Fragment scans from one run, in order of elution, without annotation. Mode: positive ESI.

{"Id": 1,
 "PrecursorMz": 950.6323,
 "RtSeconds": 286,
 "peak_list": [[950.6343,100],[915.5909,2],[877.5446,5],[859.5364,3],[821.4775,21],[803.4680,9],[765.4182,21],[747.4081,9],[709.3542,23],[691.3439,9],[655.4172,2],[638.3366,2],[621.3082,7],[599.3555,7],[543.2942,6],[471.2352,1],[415.1772,2],[259.1686,4]]}

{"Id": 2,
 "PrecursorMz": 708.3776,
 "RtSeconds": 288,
 "peak_list": [[708.3771,100],[643.2909,1],[621.3082,16],[565.2431,1],[509.1832,2],[335.1769,1],[88.0766,11]]}

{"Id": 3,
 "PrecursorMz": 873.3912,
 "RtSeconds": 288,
 "peak_list": [[873.3964,11],[815.3610,2],[815.3369,4],[753.2065,2],[688.7639,1],[679.3639,100],[643.2955,2],[253.0883,94],[195.0353,28],[116.9652,2],[59.0621,7]]}

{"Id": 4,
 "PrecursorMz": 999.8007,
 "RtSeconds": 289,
 "peak_list": [[999.8082,100],[982.7760,26],[715.5795,2],[715.5192,95],[689.4225,1],[643.3000,2],[623.3053,2],[523.3843,2],[407.3092,3],[378.2935,1],[349.2583,4],[309.2242,1],[291.2264,2],[291.2143,4],[233.1743,8],[231.1594,1],[175.1344,6],[117.0912,2]]}

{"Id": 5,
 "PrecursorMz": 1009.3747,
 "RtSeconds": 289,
 "peak_list": [[949.4769,2],[815.3600,2],[815.3223,15],[815.2947,1],[622.3169,2],[621.3141,3],[621.2899,3],[389.0623,100],[371.0806,4],[371.0535,71],[329.0118,1],[195.0365,60],[116.9653,2]]}

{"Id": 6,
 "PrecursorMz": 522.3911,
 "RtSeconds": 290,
 "peak_list": [[522.3870,100],[504.4267,2],[504.3883,8],[504.3670,7],[448.3661,7],[368.3909,16],[350.3755,33],[323.2440,2],[239.1445,3],[184.0781,2],[155.0049,1],[142.0243,1],[71.0883,1]]}

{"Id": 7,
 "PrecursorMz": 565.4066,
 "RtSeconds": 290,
 "peak_list": [[509.1843,100],[507.5798,1],[453.1212,29],[431.3368,3],[413.3246,3],[397.0614,7],[377.0911,2],[371.0561,3],[335.1763,9],[297.1264,2],[279.1145,15],[271.2057,7],[241.0630,3],[223.0526,25],[215.1426,4],[205.0416,3],[159.0801,1],[141.0707,1]]}

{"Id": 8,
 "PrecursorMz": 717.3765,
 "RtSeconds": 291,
 "peak_list": [[717.3842,100],[699.5645,30],[657.4792,6],[643.2966,14],[621.2787,2],[537.4996,7],[519.4792,5],[504.9789,5],[336.2927,3],[265.2811,1],[184.0758,26],[97.0767,30]]}

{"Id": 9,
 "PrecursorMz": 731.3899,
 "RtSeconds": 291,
 "peak_list": [[714.2676,9],[671.4782,7],[643.2858,9],[414.2799,4],[184.0692,20],[111.0915,100],[111.0680,4]]}

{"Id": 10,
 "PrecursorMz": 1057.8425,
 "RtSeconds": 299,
 "peak_list": [[1057.8428,100],[1040.8173,23],[773.5616,79],[755.5656,1],[720.4058,2],[639.3412,2],[638.3398,2],[622.3192,6],[621.3168,5],[566.2604,2],[465.3432,2],[419.3125,1],[407.3000,3],[349.2589,2],[291.2179,3],[233.1756,3],[175.1330,4],[117.0914,2]]}

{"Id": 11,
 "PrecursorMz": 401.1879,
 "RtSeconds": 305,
 "peak_list": [[384.3607,34],[384.3201,31],[384.2873,17],[383.3289,56],[343.0683,16],[341.0904,48],[341.0714,24],[301.1415,26],[296.9933,19],[296.9586,85],[289.0691,100],[281.0585,34],[259.0708,26],[239.0079,24],[195.0469,17],[165.0823,25],[159.1106,19],[59.0623,29]]}

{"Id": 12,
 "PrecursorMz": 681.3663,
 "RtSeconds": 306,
 "peak_list": [[681.3716,100],[664.4583,26],[622.5035,2],[622.4762,2],[621.3079,16],[621.0458,5],[608.3961,6],[603.0353,3],[565.2690,3],[565.2316,2],[561.3516,3],[552.3289,6],[509.1843,4],[496.2703,4],[495.2629,2],[427.0124,5],[279.1198,2],[59.0626,6]]}

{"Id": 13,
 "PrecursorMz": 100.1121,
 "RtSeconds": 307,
 "peak_list": [[100.1145,59],[83.0877,75],[55.0567,100],[53.0410,3]]}

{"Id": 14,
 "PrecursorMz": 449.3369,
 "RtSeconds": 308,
 "peak_list": [[449.3394,64],[373.0495,8],[255.0884,25],[254.9960,25],[254.1144,3],[254.0818,13],[206.1478,12],[197.0458,9],[196.0399,21],[195.0442,4],[195.0342,15],[59.0628,100]]}

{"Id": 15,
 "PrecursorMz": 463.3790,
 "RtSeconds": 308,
 "peak_list": [[463.3748,100],[446.1273,6],[446.1094,6],[445.3719,13],[358.2464,6],[298.9483,5],[281.0488,10],[195.0332,23],[125.0675,34],[116.9666,10],[97.0998,3],[59.0623,9]]}

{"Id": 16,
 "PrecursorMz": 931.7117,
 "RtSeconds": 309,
 "peak_list": [[931.6991,57],[914.7177,23],[914.6755,81],[871.5014,49],[871.4687,20],[871.4529,17],[768.3622,9],[699.5228,18],[697.5175,34],[675.5433,13],[647.4443,100],[647.4143,54],[638.4621,17],[541.3832,4],[177.1123,2]]}

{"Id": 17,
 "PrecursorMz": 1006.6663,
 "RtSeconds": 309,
 "peak_list": [[1006.6689,100],[944.4893,14],[932.5355,2],[821.4641,18],[765.4271,3],[765.3887,12],[765.3646,3],[709.3323,3],[709.3157,5],[698.5339,5],[697.5231,4],[653.2648,9],[635.2548,4],[543.2691,5],[525.2455,5],[184.0648,1]]}

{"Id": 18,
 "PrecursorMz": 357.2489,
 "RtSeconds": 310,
 "peak_list": [[357.2462,100],[348.2371,35],[340.3510,10],[284.2637,14],[264.2623,8],[240.0388,2],[236.2387,13],[222.0233,6],[222.0098,2],[194.9327,4],[177.9980,3],[162.9459,43],[118.9199,11],[118.1218,3],[116.9680,3],[104.1040,2],[93.0692,2],[84.0998,3]]}

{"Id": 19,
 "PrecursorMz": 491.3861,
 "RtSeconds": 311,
 "peak_list": [[491.3839,100],[456.3662,31],[195.0368,16],[101.1166,1],[100.1097,5],[59.0623,41]]}

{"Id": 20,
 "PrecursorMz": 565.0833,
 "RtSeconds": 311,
 "peak_list": [[565.0804,9],[371.0527,100],[353.0520,1],[353.0332,2],[329.0107,11],[310.9953,5],[295.0021,2],[286.9548,1],[268.9525,3],[252.9538,2],[237.0873,1],[234.9408,1],[195.0352,26],[159.0138,1],[116.9671,3]]}

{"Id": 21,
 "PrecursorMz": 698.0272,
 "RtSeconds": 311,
 "peak_list": [[698.0198,2],[695.2763,1],[667.9183,2],[639.4547,43],[638.4473,100],[637.8550,2],[515.4601,26],[514.4575,69],[492.4743,2],[474.4668,4],[146.9821,3],[86.0986,1]]}

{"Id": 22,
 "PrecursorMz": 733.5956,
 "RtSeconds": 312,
 "peak_list": [[733.5910,14],[675.5412,100],[657.5276,1],[184.0725,29]]}

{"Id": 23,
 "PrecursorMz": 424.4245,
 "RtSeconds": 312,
 "peak_list": [[424.4283,97],[407.3412,12],[366.3696,4],[261.1682,2],[239.1496,14],[195.1236,2],[195.0365,5],[177.1251,1],[153.0026,2],[149.0225,7],[149.0158,1],[133.0850,4],[89.0617,3],[59.0628,100]]}

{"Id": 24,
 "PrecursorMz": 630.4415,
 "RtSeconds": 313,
 "peak_list": [[630.4470,100],[628.4416,2],[613.5107,6],[595.5106,2],[571.3756,37],[570.4034,2],[467.4086,1],[425.4228,2],[425.4024,1],[425.3879,1],[373.1160,1],[373.0992,1],[372.1053,1],[357.0611,2],[281.0532,1],[104.1099,2],[86.0967,1],[59.0666,1]]}

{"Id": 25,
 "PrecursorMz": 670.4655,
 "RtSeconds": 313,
 "peak_list": [[670.4708,54],[653.5563,3],[653.4373,100],[653.3859,3],[635.5198,6],[533.3578,3],[519.3652,79],[517.3458,6],[501.3689,11],[501.3497,20],[501.3264,2],[385.2963,49],[367.2958,2],[239.2345,18],[135.0859,3],[129.0537,4],[119.0858,22],[111.0487,4]]}

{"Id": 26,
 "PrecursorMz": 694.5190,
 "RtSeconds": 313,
 "peak_list": [[694.5211,100],[692.3218,2],[677.4778,3],[677.4419,3],[664.9857,9],[654.4176,8],[624.4155,2],[579.5349,91],[577.6733,2],[492.4859,12],[474.4638,12],[458.4377,4],[458.4138,5],[407.2500,3],[280.2635,2],[253.2519,3],[236.2349,2],[184.0760,3]]}

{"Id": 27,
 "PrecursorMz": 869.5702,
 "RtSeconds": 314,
 "peak_list": [[869.5657,17],[697.5204,2],[675.5386,100],[481.4160,2],[184.0737,19]]}

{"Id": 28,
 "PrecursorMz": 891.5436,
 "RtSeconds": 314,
 "peak_list": [[891.5377,13],[831.4283,3],[829.4159,3],[829.3729,1],[697.5224,100],[697.4454,2],[695.3218,1],[695.2828,2],[638.4563,17],[514.4519,4],[270.3383,1]]}

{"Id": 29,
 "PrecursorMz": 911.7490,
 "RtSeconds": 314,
 "peak_list": [[911.7516,83],[894.7220,34],[600.4302,1],[599.4340,100],[465.3533,1],[407.3047,2],[349.2541,2],[291.2201,4],[233.1740,7],[231.1580,1],[175.1345,8],[117.0903,3],[59.0514,1]]}

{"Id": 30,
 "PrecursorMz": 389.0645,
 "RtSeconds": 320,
 "peak_list": [[389.0650,6],[371.0555,19],[195.0365,100],[152.9883,2],[134.9785,5],[116.9682,29],[114.9530,1]]}

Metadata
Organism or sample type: Homo sapiens
This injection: method: positive mode QTOF; material: fasted plasma; clinical group: bipolar disorder (type I)
Dataset: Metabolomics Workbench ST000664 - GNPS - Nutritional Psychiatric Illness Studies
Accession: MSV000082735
